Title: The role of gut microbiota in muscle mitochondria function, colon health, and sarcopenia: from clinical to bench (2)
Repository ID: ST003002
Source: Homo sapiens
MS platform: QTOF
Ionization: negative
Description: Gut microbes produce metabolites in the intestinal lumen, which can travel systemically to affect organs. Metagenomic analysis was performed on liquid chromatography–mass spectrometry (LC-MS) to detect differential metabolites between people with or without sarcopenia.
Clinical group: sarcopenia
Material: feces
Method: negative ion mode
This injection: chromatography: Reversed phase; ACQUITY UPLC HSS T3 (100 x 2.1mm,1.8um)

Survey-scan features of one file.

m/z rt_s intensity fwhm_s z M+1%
93.035 236 4.5e2 2 - -
429.087 236 4.1e2 2 - -
225.012 236 3.9e2 3 - -
300.971 236 3.6e2 3 - -
459.977 236 3.4e2 2 - -
223.014 237 1.5e3 4 - -
285.004 237 1.3e3 3 - -
432.060 237 8.6e2 3 - -
535.127 237 6.6e2 2 - -
92.027 237 5.9e2 2 - -
467.030 237 5.6e2 2 - -
369.066 237 5.1e2 2 - -
372.878 237 4.5e2 2 - -
405.040 237 4.0e2 2 - -
386.045 237 3.8e2 2 - -
231.549 237 3.0e2 2 - -
247.059 237 1.0e3 5 - -
201.802 237 9.8e2 117 - -
275.092 237 6.8e2 4 - -
215.129 237 5.3e2 46 - -
239.129 237 4.7e2 2 - -
238.980 237 4.6e2 3 - -
280.003 237 3.1e2 2 - -
434.217 238 5.1e2 3 - -
370.881 238 4.4e2 3 - -
209.046 238 3.8e2 5 - -
333.098 238 3.5e2 3 - -
148.040 238 3.2e2 2 - -
415.200 238 7.0e2 2 - -
387.905 238 5.4e2 4 - -
289.921 238 3.5e2 3 - -
320.077 238 3.3e2 2 - -
322.133 239 3.6e2 2 - -
241.048 240 8.4e2 4 - -
199.097 240 5.2e2 65 - -
317.114 240 4.6e2 3 - -
415.180 240 9.9e2 3 - -
238.074 240 8.5e2 3 - -
320.906 240 5.6e2 3 - -
335.129 240 3.8e2 2 - -
198.907 240 3.3e2 6 - -
78.959 240 3.0e2 7 - -
119.037 240 2.9e2 4 - -
300.123 241 7.3e2 3 - -
214.030 241 7.0e2 4 - -
298.946 241 6.4e2 3 - -
111.075 241 5.2e2 2 - -
276.020 241 4.6e2 3 - -
203.886 241 3.5e2 3 - -
198.114 241 1.4e3 3 - -
413.239 241 7.2e2 2 - -
166.866 241 5.0e2 5 - -
243.899 241 4.5e2 7 - -
363.118 241 4.5e2 2 - -
317.034 241 4.3e2 2 - -
217.850 241 2.9e2 3 - -
193.050 242 1.1e3 2 - -
731.397 242 3.7e2 2 - -
376.140 242 2.7e2 3 - -
225.076 242 5.1e2 2 - -
238.036 242 4.2e2 2 - -
386.105 242 4.0e2 2 - -
439.134 243 6.1e2 6 - -
412.116 243 4.2e2 3 - -
241.107 244 9.5e2 4 - -
382.899 244 4.6e2 3 - -
423.118 244 1.6e3 3 - -
265.046 244 1.2e3 5 - -
190.051 244 1.2e3 3 - -
363.098 244 9.8e2 4 - -
437.097 244 9.0e2 4 - -
218.045 244 8.5e2 3 - -
234.041 244 6.5e2 4 - -
172.040 244 5.7e2 5 - -
422.105 244 5.3e2 3 - -
377.113 244 3.5e2 2 - -
176.071 244 3.2e2 2 - -
174.056 245 1.7e3 4 - -
146.061 245 1.7e3 4 - -
328.930 245 1.7e3 3 - -
349.119 245 1.4e3 3 1 29
130.066 245 1.2e3 3 - -
236.056 245 1.1e3 3 - -
421.103 245 1.1e3 3 - -
132.046 245 9.2e2 4 - -
116.051 245 8.4e2 3 - -
191.046 245 8.3e2 5 - -
405.109 245 7.9e2 3 - -
127.871 245 7.1e2 7 - -
328.041 245 6.0e2 3 - -
407.124 245 5.9e2 4 - -
146.025 245 5.7e2 2 - -
375.099 245 5.7e2 3 - -
142.066 245 5.5e2 2 - -
439.112 245 5.5e2 3 - -
347.103 245 5.3e2 2 - -
160.040 245 5.1e2 3 - -
262.025 245 4.9e2 5 - -
468.104 245 4.9e2 2 - -
203.046 245 4.6e2 3 - -
